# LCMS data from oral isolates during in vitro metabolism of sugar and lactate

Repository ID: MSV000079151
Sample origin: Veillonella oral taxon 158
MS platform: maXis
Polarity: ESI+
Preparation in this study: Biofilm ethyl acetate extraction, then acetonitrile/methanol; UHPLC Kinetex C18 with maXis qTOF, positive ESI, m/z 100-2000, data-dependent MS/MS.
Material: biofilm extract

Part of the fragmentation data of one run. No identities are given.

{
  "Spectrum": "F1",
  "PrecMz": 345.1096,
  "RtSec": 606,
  "moz": [345.108,156.139,342.372,343.221,105.034,343.372,176.941,163.075,339.774,301.209,282.167,275.884,259.905,167.001,287.319,295.072,343.194,100.075,174.183,279.912,224.929,313.222,341.235,327.196,275.931],
  "I": [100,53,18,16,15,15,13,13,12,12,12,11,10,10,10,10,10,10,9,9,8,8,8,8,7]
}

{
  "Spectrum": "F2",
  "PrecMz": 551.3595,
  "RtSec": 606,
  "moz": [551.355,548.360,271.146,272.152,225.123,486.982,453.218,511.621,425.213,310.923,253.132,287.148,184.105,341.221,112.050,218.077,325.219,292.912,379.202,229.109,230.111,297.065,426.216,148.985,171.062,232.092,467.247,345.095,488.076,276.136,489.277,111.037,337.108,339.191,157.082,199.094],
  "I": [100,6,5,4,4,4,3,3,3,3,3,3,3,3,3,3,3,3,3,2,2,2,2,2,2,2,2,2,2,2,2,2,2,2,2,2]
}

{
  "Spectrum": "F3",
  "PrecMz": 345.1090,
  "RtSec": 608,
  "moz": [345.105,342.371,295.914,184.075,258.912,343.376,333.653,156.138,190.961,182.152,153.955,163.075,261.178,211.027,254.944,343.226,265.317,115.034,212.940,239.241,226.892,271.102,286.321,341.662,264.071,298.903,327.228,341.691,301.057,245.871,302.994],
  "I": [100,18,14,12,12,11,10,10,10,10,9,9,9,9,9,9,9,8,8,8,8,8,8,7,6,6,6,6,6,5,5]
}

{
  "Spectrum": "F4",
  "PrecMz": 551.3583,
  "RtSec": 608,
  "moz": [551.355,379.183,503.041,127.044,500.514,308.926,432.100,218.076,479.484,426.212,457.916,406.867,489.283,490.542,215.079,524.390,531.652,156.081,288.771,288.913,529.044,186.089,407.831,467.988,427.228,548.370,371.847,425.197,128.951,302.790,345.098,466.241,549.339,465.237,532.317,245.098],
  "I": [100,5,5,4,4,4,4,4,4,4,4,4,4,4,4,4,4,4,3,3,3,3,3,3,3,3,3,3,3,3,3,3,3,3,3,3]
}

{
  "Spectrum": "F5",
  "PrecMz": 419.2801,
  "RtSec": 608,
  "moz": [419.275,114.092,127.037,184.074,167.993,384.116,399.288,112.052,205.944,386.758,417.327,171.059,333.174,293.137,291.174,352.888,356.915,362.209,400.052,373.015,318.134,340.978,197.001,222.967,320.869,359.242,399.049,414.847,226.961,304.916,332.894,291.099,394.751],
  "I": [100,7,7,7,7,6,6,6,6,6,6,5,5,5,5,5,5,5,5,5,5,5,4,4,4,4,4,4,4,4,4,3,3]
}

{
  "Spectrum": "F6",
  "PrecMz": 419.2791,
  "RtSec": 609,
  "moz": [419.276,155.069,333.168,272.106,262.150,93.067,244.055,382.235,293.129,400.984,181.047,229.918,327.866,379.756,381.710,195.045,98.969,343.227,294.853,211.094,304.882,330.014,264.275,334.854,414.219,292.953],
  "I": [100,7,6,6,5,4,4,4,4,4,4,4,4,4,4,4,4,3,3,3,3,3,3,3,2,2]
}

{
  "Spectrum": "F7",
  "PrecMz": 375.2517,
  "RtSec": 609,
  "moz": [375.249,242.159,219.955,327.178,326.369,164.945,246.914,135.009,189.967,337.141,308.982,373.134,313.198,339.946,136.994,327.358,267.871,310.913,240.888,288.914,315.211,180.964,326.345,341.309,257.930,332.088,187.125,284.271,335.200,336.159,316.783,326.926,313.268,370.939],
  "I": [100,13,13,12,12,11,11,11,10,10,9,9,9,9,9,9,9,9,8,8,8,7,7,7,7,7,6,6,6,6,5,5,5,5]
}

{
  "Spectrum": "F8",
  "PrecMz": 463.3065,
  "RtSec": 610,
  "moz": [463.301,337.164,140.994,285.897,243.122,388.945,252.914,232.997,415.248,443.343,199.090,181.031,116.052,171.061,411.190,293.904,421.296,461.236,180.953,264.268,377.197,380.855,140.062,415.190,186.087,359.321,390.815,434.922,112.048,214.925,266.025,338.171,380.024,425.987,348.985,156.081],
  "I": [100,10,4,4,4,4,3,3,3,3,3,3,3,3,3,3,3,3,3,3,3,3,3,3,3,3,3,3,2,2,2,2,2,2,2,2]
}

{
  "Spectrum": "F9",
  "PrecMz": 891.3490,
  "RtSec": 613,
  "moz": [622.026,270.315,623.027,821.787,226.961,490.815,303.161,372.727,313.215,316.988,173.084,841.980,608.270,737.789,856.037,838.790,347.128,540.999,288.924,637.177,765.731,348.189,477.986,696.726,622.444,644.053,802.837,501.851,817.878,271.322,589.887,790.742,373.977,561.850,745.713,554.450],
  "I": [100,59,24,16,15,15,14,14,14,14,12,12,12,12,11,11,10,9,9,9,9,9,9,9,8,8,8,8,8,8,8,7,7,7,7,7]
}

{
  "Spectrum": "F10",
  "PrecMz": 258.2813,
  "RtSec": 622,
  "moz": [179.095,201.160,179.042,231.084,210.077,140.918,156.892,242.113,217.993,224.145,116.969,103.073,145.088,174.954,216.957,256.299],
  "I": [100,99,95,84,81,79,78,78,77,74,71,64,62,56,48,44]
}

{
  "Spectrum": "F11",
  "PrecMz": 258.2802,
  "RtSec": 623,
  "moz": [258.278,207.882,246.102,166.976,192.941,103.069,219.073,219.860,256.296,179.007,221.164,200.058,221.872,229.125,210.193,255.863],
  "I": [100,28,25,22,21,19,19,16,16,15,14,13,12,11,9,9]
}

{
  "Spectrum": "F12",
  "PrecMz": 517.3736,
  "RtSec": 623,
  "moz": [517.371,355.138,238.804,461.026,515.346,452.219,481.796,439.144,219.103,265.960,431.157,344.903,419.036,407.084,503.184,393.187,448.823,469.142,514.077,295.058,497.442,310.306,220.936,331.893,262.930,408.065,236.145,313.117,515.400,277.222,454.802,340.879],
  "I": [100,15,14,14,14,13,12,11,11,10,10,9,9,9,9,8,8,8,8,7,7,7,7,7,6,6,6,6,6,5,5,4]
}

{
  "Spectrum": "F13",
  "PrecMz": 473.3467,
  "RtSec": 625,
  "moz": [473.343,454.736,244.883,444.339,96.934,445.175,339.880,407.172,215.933,364.949,175.146,322.922,447.917,448.115,370.808,328.926,211.108,264.268,451.225,452.219,328.872,457.231,191.997,173.087,268.885,325.093,268.964,437.344,430.926,389.274,429.943,409.880,277.908,339.033,402.835,368.898],
  "I": [100,14,13,12,12,11,11,11,10,10,9,9,9,9,9,8,8,8,8,8,8,8,8,7,7,7,7,7,6,6,6,6,5,5,5,5]
}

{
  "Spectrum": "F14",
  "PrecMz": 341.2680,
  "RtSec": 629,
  "moz": [341.266,144.997,239.010,130.909,164.945,283.201,263.841,339.187,207.096,259.098,275.108,302.146,324.197,339.238,181.076,211.105,283.114,312.209,319.150,264.268,256.251,292.898,158.941,186.918,323.226,182.913,174.186,184.067,299.237],
  "I": [100,19,15,14,13,13,13,13,12,12,11,11,11,11,11,11,10,10,9,9,9,8,8,8,8,8,7,7,7]
}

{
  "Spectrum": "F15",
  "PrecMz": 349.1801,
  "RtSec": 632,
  "moz": [349.177,184.076,264.270,347.213,267.881,265.917,153.001,226.179,302.942,116.041,272.254,302.205,319.972,287.316,130.886,306.151,261.004,335.287,309.199,333.155,288.927,286.999,317.268,290.153,233.185,290.947],
  "I": [100,13,12,7,7,7,6,6,6,6,6,6,6,6,6,6,5,5,5,5,5,5,4,4,4,4]
}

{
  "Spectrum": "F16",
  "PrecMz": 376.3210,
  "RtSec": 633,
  "moz": [376.318,226.928,335.094,353.999,356.009,351.954,107.967,329.233,250.054,274.937,299.288,300.892,200.999,239.971,291.939,302.873,320.702,362.126,374.165,311.263,318.997,331.211,314.114,244.914,333.889,313.212,182.881],
  "I": [100,13,12,12,10,10,10,10,10,10,9,9,8,8,8,8,8,8,7,7,7,7,6,6,6,5,4]
}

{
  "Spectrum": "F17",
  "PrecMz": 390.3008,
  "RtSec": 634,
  "moz": [390.298,361.887,360.023,116.052,271.155,255.064,321.244,358.002,218.958,359.019,180.956,307.982,356.952,187.062,184.072,359.219,303.226,345.228,165.027,325.987,358.126,247.932,278.977,164.006,303.878,269.934,313.215,345.935,378.206,213.053,215.050,329.182,172.091,325.197],
  "I": [100,10,9,9,9,8,8,8,8,8,8,8,8,7,7,7,7,7,7,7,7,7,7,7,7,6,6,6,6,6,6,6,5,5]
}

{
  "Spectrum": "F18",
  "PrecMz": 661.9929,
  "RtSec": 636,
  "moz": [659.980,658.476,412.931,281.850,270.981,477.250,494.875,558.021,557.767,514.849,622.816,658.818,357.208,403.830,658.420,137.133,216.919,357.110,521.448,627.772,346.861,522.445,579.047,603.415,646.256,660.418,388.850,592.146,631.788,404.895,545.200,658.900,604.266,563.488,328.226,379.016],
  "I": [100,12,12,11,10,10,10,10,9,9,9,9,9,8,8,8,8,8,8,8,8,8,8,8,8,8,7,7,7,7,7,7,7,7,7,7]
}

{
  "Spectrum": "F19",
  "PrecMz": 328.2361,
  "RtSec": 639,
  "moz": [286.310,297.676,288.312,285.281,283.067,207.062,99.086,252.032,291.025,281.225,326.225,115.051,287.311,103.055,326.364,198.913,183.120,309.265,229.115,235.143,207.102,326.307,288.995,242.289],
  "I": [100,36,31,27,24,23,20,20,20,19,19,17,17,17,15,15,15,11,11,11,10,10,8,7]
}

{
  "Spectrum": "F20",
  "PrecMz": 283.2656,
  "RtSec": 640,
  "moz": [268.301,239.130,95.091,97.064,111.119,96.025,191.140,247.246,125.102,206.058,199.020,212.133,153.092,157.102,134.107,279.170,281.012],
  "I": [100,70,67,64,59,52,52,51,51,51,42,42,40,40,39,39,39]
}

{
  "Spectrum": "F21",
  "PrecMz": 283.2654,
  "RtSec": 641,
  "moz": [283.262,101.995,264.300,268.303,208.054,76.071,201.123,157.099,185.132,217.101,228.059,255.207,144.001,231.111,268.112],
  "I": [100,26,26,26,23,23,23,21,21,21,20,20,19,18,13]
}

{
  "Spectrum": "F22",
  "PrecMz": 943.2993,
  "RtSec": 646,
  "moz": [322.272,323.275,644.009,645.012,107.990,647.193,775.670,710.180,805.223,629.819,270.978,161.020,644.118,855.320,668.632,914.532,328.226,650.600,748.547,322.872,323.188,469.905,941.523,516.779,644.583,783.750,835.806,318.077,321.190,356.107,610.879,879.563,871.383,900.115,763.783,805.511],
  "I": [100,41,20,11,8,8,8,8,7,7,7,6,6,6,6,6,6,6,6,6,6,6,5,5,5,5,5,5,5,5,5,5,5,4,4,4]
}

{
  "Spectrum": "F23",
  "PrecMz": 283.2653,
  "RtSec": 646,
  "moz": [107.088,163.153,198.224,280.949,241.215,137.099,253.151,127.149,183.120,265.192,211.123,216.987,145.897,186.092,257.224,270.117,274.132,218.155],
  "I": [100,86,86,85,83,79,77,70,68,68,66,62,59,58,45,44,39,37]
}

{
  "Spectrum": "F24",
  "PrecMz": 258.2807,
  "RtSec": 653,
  "moz": [258.279,190.972,256.264,223.109,239.112,194.115,153.099,217.163,187.169,197.141,207.039,237.134],
  "I": [100,35,33,32,32,30,27,25,22,20,18,17]
}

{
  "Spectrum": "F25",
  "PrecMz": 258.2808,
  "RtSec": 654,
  "moz": [258.278,140.923,109.105,213.160,256.264,211.991,142.012,184.072,230.017,232.924,166.886,173.131,121.103,179.087,235.119],
  "I": [100,20,14,14,13,13,12,12,12,11,10,10,8,8,8]
}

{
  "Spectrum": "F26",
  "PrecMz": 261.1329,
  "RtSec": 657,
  "moz": [261.131,259.285,221.975,259.110,200.965,259.086,162.082,203.140,132.925,221.113,258.278,200.074,222.180,160.924,254.972,194.937,222.934,258.048,183.064,224.187],
  "I": [100,14,8,8,7,7,6,6,6,6,6,6,6,6,5,5,4,4,3,3]
}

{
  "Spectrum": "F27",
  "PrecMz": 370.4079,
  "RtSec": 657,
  "moz": [370.403,327.228,230.251,261.953,297.175,328.995,101.947,268.119,111.116,185.205,332.248,100.969,118.919,338.993,329.247,190.052,154.937,289.936,301.296,287.947,311.190,326.926,325.366,170.185,195.067,335.051,219.100,302.921,313.212,351.293,368.268,235.247,260.037,269.852,162.942],
  "I": [100,20,19,14,14,12,12,12,12,12,12,11,11,11,10,10,9,9,8,8,8,8,8,8,8,8,8,8,8,8,8,7,7,7,7]
}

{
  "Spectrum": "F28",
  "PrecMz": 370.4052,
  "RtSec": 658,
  "moz": [370.401,327.227,266.927,302.226,174.215,349.859,187.098,245.933,269.221,184.203,337.997,224.944,183.209,330.285,156.175,161.136,192.955,349.004,145.107,199.231,194.201,307.274,310.979,354.227,311.299,330.960,358.737,340.916,329.233,352.383,326.919,368.240,301.887,330.241,286.951,301.285],
  "I": [100,15,13,12,11,11,11,11,11,10,10,10,10,10,9,9,9,9,9,9,9,9,9,9,8,8,8,8,8,8,8,8,8,8,8,8]
}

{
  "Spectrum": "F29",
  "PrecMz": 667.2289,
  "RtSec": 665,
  "moz": [345.105,346.108,156.139,370.739,635.490,264.268,348.917,365.131,347.339,615.082,135.007,663.475,226.922,237.858,442.299,487.307,664.352,631.318,157.137,363.105,623.044,345.171,349.107,409.376,580.801,319.818,438.965,368.864,242.890,494.990,347.106,550.889,553.442,664.480,403.070,534.183],
  "I": [100,21,20,11,11,8,8,8,7,7,7,7,7,7,7,7,7,7,7,6,6,6,6,6,6,6,6,6,6,6,5,5,5,5,5,5]
}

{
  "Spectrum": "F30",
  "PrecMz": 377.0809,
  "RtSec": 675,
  "moz": [377.076,374.307,196.111,314.012,181.967,193.018,308.922,241.113,185.067,356.693,357.253,269.940,272.250,375.314,349.048,284.076,319.000,353.146,375.190,218.988,191.110,332.778,343.238,356.039,288.143,317.013],
  "I": [100,15,14,14,11,11,11,10,9,9,9,9,9,9,8,8,7,7,7,7,6,6,6,6,5,5]
}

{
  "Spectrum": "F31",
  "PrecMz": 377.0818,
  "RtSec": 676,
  "moz": [377.076,375.307,374.304,156.137,335.215,105.071,145.112,159.926,330.382,333.686,173.994,178.935,307.881,173.045,343.179,142.960,110.974,184.080,251.182,356.839,176.936,372.369,248.939,375.212],
  "I": [100,11,9,7,5,4,4,4,4,4,3,3,3,3,3,3,3,3,3,3,2,2,2,1]
}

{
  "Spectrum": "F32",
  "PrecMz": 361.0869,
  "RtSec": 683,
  "moz": [172.115,116.054,173.120,314.227,167.996,282.134,158.961,270.058,298.948,239.235,340.996,184.074,312.230,136.926,99.024,145.066,174.116,357.076,125.004,118.921,275.085,343.198,250.259,300.115,325.111,305.254,266.914,278.293,319.911,302.973,144.915],
  "I": [100,23,22,9,7,7,7,7,6,6,6,6,6,6,6,6,6,5,5,5,5,5,4,4,4,4,4,3,3,3,3]
}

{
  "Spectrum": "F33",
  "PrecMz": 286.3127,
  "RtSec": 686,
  "moz": [286.310,131.086,169.099,203.143,252.939,95.080,119.084,111.083,159.119,163.110,157.102,215.170,284.297,232.180,109.107,161.131,193.096,115.960,220.936,268.318,148.929,228.152,248.863,196.911,284.329,173.142,149.097,269.228,215.138,227.185,179.137,217.110,250.936,269.908,257.144,267.272],
  "I": [100,10,6,6,6,5,5,5,5,5,4,4,4,4,4,4,4,4,4,4,4,4,4,4,4,4,3,3,3,3,3,3,3,3,3,3]
}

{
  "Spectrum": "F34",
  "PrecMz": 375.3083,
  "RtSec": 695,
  "moz": [375.309,153.035,274.930,337.214,332.371,195.930,156.138,191.176,207.022,303.251,159.081,359.294,332.085,248.051,373.169,173.061,247.919,310.958,307.169,355.191,209.924,306.172,357.727,330.017,299.791,337.306,326.253,357.072,314.086,309.129,341.654,372.293,373.261,342.361,356.899],
  "I": [100,42,34,34,33,30,30,30,30,29,29,29,28,27,27,26,24,24,23,23,22,22,22,22,20,19,19,17,16,16,14,14,14,13,13]
}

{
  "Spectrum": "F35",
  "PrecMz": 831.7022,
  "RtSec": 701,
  "moz": [184.073,829.682,204.086,635.741,548.556,297.097,384.760,532.827,827.698,690.640,829.727,627.528,588.988,135.005,703.782,510.262,552.965,829.014,226.949,270.981,762.656,762.172,829.642,185.082,767.489,611.199,624.779,346.324,439.303,445.338,524.800,811.566,392.879,405.860,727.774,373.215],
  "I": [100,13,12,12,12,11,10,10,10,10,10,10,9,9,9,9,9,9,9,9,9,8,8,8,8,8,8,8,8,8,8,8,7,7,7,7]
}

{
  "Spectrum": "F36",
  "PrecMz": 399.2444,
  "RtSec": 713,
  "moz": [399.240,381.234,172.116,230.246,397.294,333.889,358.185,207.103,385.744,327.247,363.249,269.140,133.097,229.215,242.125,371.701,212.240,227.131,154.981,294.074,337.268,358.981,355.172,355.213,379.318,201.086,369.242,339.215,189.077,351.224,358.054,359.272,300.008,357.226,338.286,358.228],
  "I": [100,26,23,19,18,17,16,15,15,14,14,14,13,13,13,12,12,12,12,12,12,11,11,11,11,10,10,9,9,9,9,9,9,9,9,9]
}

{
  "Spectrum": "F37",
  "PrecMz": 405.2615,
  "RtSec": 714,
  "moz": [337.270,338.273,172.115,164.915,213.233,184.071,224.148,338.172,265.267,95.084,200.959,173.113,341.349,198.955,239.112,264.268,219.126,364.417,252.256,365.911,339.183,341.088,355.273,403.270,267.038],
  "I": [100,30,16,10,9,9,8,8,8,8,8,7,7,7,7,7,6,6,6,6,5,4,4,4,3]
}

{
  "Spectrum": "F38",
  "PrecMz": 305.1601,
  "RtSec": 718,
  "moz": [191.140,269.215,303.005,248.154,302.966,249.196,135.111,227.182,212.200,303.230,115.036],
  "I": [100,98,94,90,77,74,71,68,65,52,40]
}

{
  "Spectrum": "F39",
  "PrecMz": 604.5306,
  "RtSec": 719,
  "moz": [604.528,323.250,468.909,194.939,602.510,259.277,585.453,282.281,307.853,350.309,116.057,315.003,432.985,560.384,601.198,139.136,326.875,433.018,172.117,278.183,326.311,375.888,277.135,262.185,575.332,601.471,393.317,247.199,393.428,493.313,184.072,324.261,275.168,557.410,405.832,303.965],
  "I": [100,10,7,6,6,6,6,6,5,5,5,5,5,5,5,5,5,5,5,5,5,5,5,5,5,5,4,4,4,4,4,4,4,4,4,4]
}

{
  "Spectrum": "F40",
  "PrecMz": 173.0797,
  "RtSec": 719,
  "moz": [173.079,132.008,160.104,92.903,112.955,130.968,128.062,90.116],
  "I": [100,11,10,9,9,7,7,5]
}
